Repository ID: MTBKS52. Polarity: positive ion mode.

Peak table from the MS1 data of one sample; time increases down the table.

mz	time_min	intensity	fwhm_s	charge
519.465	15.48	8.1e0	5	-
697.654	15.48	6.1e0	4	-
245.884	15.48	3.9e1	5	-
165.993	15.48	3.4e1	5	-
614.550	15.48	2.8e1	6	-
577.561	15.48	2.3e1	4	-
138.981	15.48	2.1e1	6	-
647.629	15.48	1.5e1	5	-
113.519	15.48	1.4e1	5	-
137.967	15.48	1.3e1	4	-
110.978	15.48	9.4e0	4	-
522.504	15.49	3.2e1	6	-
561.533	15.49	1.1e1	5	-
712.667	15.49	1.0e1	5	-
124.967	15.49	8.1e0	3	-
111.853	15.49	6.4e0	7	-
534.503	15.50	2.1e1	5	-
567.563	15.50	1.5e1	5	-
117.963	15.50	1.4e1	4	-
619.450	15.50	7.1e0	5	-
524.520	15.51	3.3e1	3	-
498.491	15.51	2.4e1	9	-
553.549	15.51	2.3e1	7	-
633.617	15.51	1.7e1	8	-
593.575	15.51	1.6e1	4	-
666.678	15.51	1.4e1	6	-
506.481	15.51	1.3e1	4	-
707.465	15.51	5.1e0	4	-
590.558	15.52	3.3e1	5	-
114.014	15.52	2.2e1	5	-
586.535	15.52	2.1e1	4	-
619.588	15.52	1.6e1	9	-
109.521	15.52	1.3e1	7	-
661.658	15.52	1.2e1	4	-
622.611	15.53	3.6e1	5	1
658.613	15.53	1.9e1	5	-
145.959	15.53	3.9e1	7	-
578.573	15.53	3.2e1	4	-
594.587	15.53	3.2e1	6	-
584.577	15.53	1.3e1	3	-
